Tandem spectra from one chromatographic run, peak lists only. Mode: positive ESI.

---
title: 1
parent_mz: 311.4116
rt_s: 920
mz: [279.234,261.223,243.212,280.237,233.228,153.128,219.212,161.133,173.134,298.349,181.123,295.265,245.228,262.226,159.118,149.097,149.133,187.149,175.149,251.048,165.128,291.234,263.239,153.092,163.149,167.108,177.128,244.215,179.144,309.244,151.149,163.113,189.165,195.139,251.239,177.165]
height: [100,40,29,20,18,16,13,11,10,10,8,8,8,7,7,7,7,7,7,6,6,6,6,6,6,6,6,6,5,5,5,5,4,4,4,4]

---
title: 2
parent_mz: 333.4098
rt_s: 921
mz: [311.260,255.233,312.263,243.212,280.237,295.265,327.291,313.276,323.296,309.244,331.226,303.234,301.239,323.260,153.128,223.207,262.226,176.970]
height: [100,15,12,8,6,6,5,5,5,4,4,4,4,3,3,3,3,3]

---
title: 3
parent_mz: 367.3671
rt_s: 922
mz: [311.260,333.242,365.187,365.268,334.245,261.223,319.265,184.144,305.249,337.276,176.969]
height: [100,43,32,28,9,8,6,5,5,5,4]

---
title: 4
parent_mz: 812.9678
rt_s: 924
mz: [313.276,539.291,551.506,569.517,540.295,552.510,275.202,311.260,314.279,270.856,570.520,331.286,263.238,465.254,271.190,176.970,183.836]
height: [100,92,62,41,24,21,18,18,18,17,13,11,10,10,7,6,6]

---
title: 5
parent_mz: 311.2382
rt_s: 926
mz: [233.228,243.212,261.223,279.234,234.231,149.133,167.144,163.149,161.133,244.216,173.134,177.165,175.149,151.149,262.226,179.144,273.259,187.149,280.237,217.196,159.118,189.165,291.234,165.128,201.165,203.181,167.108,191.181,165.165,291.270,149.097,245.228,163.113,235.207,249.259,263.238]
height: [100,47,41,37,17,14,12,11,11,10,9,9,9,9,8,7,7,7,7,7,6,6,6,5,5,4,4,4,4,4,3,3,3,3,3,3]

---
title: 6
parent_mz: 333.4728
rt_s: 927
mz: [261.223,255.233,234.231,161.133,149.133,273.259,173.134,179.144,175.149,151.149,167.144,279.234,243.212,262.226,253.179,203.181,291.234,245.228,176.970,163.149,303.234]
height: [100,43,34,26,24,21,20,19,18,17,17,17,17,16,16,15,14,13,11,10,10]

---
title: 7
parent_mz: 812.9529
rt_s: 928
mz: [539.291,313.276,551.506,333.242,569.517,261.223,552.510,540.295,279.233,314.279,270.856,570.520,331.286,465.255,176.969,255.233,271.190,167.144]
height: [100,96,62,42,41,28,25,21,20,18,17,16,12,9,8,7,7,7]

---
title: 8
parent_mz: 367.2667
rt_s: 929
mz: [365.268,319.265,176.969,263.239]
height: [100,27,18,17]

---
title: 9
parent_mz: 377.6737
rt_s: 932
mz: [188.635,179.092,189.642,241.196]
height: [100,83,32,32]

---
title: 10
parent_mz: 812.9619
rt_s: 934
mz: [313.275,539.291,551.506,569.517,540.295,552.510,570.520,314.279,270.856,331.286,465.254,176.969,777.519]
height: [100,99,64,39,25,23,20,19,14,11,10,9,9]

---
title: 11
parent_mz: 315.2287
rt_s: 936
mz: [301.239,205.196,223.207,215.181,302.242,251.202,283.228,311.260,298.349,233.191,255.233,149.133,313.237,263.238,151.113,176.969,295.265,269.213]
height: [100,40,34,20,19,14,13,13,10,9,9,8,6,6,5,5,5,5]

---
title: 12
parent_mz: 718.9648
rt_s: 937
mz: [528.502,529.505,176.168,530.508,700.539,264.252,337.237,510.491,701.543]
height: [100,37,8,7,5,5,3,3,2]

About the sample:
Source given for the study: environmental samples
Extract: PPL solid-phase extraction
Method: laboratory 23
Material: algae extract 45% in marine DOM
Study: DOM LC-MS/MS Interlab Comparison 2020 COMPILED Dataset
